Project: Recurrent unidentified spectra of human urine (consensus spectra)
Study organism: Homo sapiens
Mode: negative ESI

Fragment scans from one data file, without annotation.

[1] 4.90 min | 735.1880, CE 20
113.024:12 175.024:7 356.098:40 378.080:100 379.084:3

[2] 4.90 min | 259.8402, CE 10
96.960:2 179.882:35 180.882:2 259.839:100

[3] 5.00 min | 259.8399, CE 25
96.959:2 179.882:100 180.882:10 259.839:5

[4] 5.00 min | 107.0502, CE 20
106.042:1 106.944:1 107.050:100

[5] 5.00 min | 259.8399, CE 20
96.959:2 179.882:100 180.882:10 259.839:20

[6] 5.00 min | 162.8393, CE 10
118.993:1 119.050:1 162.839:100

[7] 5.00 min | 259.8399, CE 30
96.959:2 118.941:4 179.882:100 180.882:10 218.885:5

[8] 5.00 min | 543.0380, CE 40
79.957:9 165.043:10 180.067:100 260.024:81 282.006:3

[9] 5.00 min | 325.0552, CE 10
112.985:1 113.024:1 135.006:1 175.025:1 197.007:1 325.054:100

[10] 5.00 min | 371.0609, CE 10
260.024:3 282.006:2 303.072:18 325.054:100 371.057:11

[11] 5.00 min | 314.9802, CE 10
246.992:100 268.974:8 314.980:4

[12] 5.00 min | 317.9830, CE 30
79.957:10 80.965:3 165.043:7 180.067:100 194.082:2 221.843:2 260.024:86

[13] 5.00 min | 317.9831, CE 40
79.957:12 80.965:3 165.043:55 180.067:100 260.024:10

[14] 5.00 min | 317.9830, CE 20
180.067:6 260.024:100

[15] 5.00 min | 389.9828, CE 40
79.957:8 150.042:2 164.917:15 165.043:39 180.067:100 233.972:3 248.996:15 250.004:5 260.024:19 295.001:12 310.025:2

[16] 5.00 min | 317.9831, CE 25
79.957:3 180.067:32 260.024:100

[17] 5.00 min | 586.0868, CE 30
180.067:18 260.024:100

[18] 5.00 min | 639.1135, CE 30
180.067:15 260.024:100

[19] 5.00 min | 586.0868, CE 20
260.024:100

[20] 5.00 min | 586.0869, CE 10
260.024:100 586.085:6

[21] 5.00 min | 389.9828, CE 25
150.042:3 164.917:19 180.067:21 180.913:3 260.024:100 295.001:12 310.025:45 343.976:8

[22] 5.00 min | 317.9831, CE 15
260.024:100 282.006:3 317.983:4

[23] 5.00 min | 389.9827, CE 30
79.957:6 150.042:4 164.917:26 165.043:5 180.067:75 180.913:3 248.996:5 260.024:100 282.030:3 295.001:29 310.025:34 343.976:3

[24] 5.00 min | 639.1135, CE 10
260.024:100 639.111:19

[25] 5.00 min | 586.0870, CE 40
79.957:9 165.043:11 180.067:100 260.024:76

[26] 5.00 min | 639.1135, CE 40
79.957:9 165.043:12 180.067:100 260.024:86

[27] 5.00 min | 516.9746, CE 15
246.992:100 268.974:6 437.016:8 516.973:20

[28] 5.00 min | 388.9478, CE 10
96.960:24 268.997:43 270.000:2 388.947:100

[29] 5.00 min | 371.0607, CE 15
113.024:4 175.025:2 260.024:5 282.006:3 303.072:40 325.055:100

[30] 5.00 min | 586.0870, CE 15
260.024:100
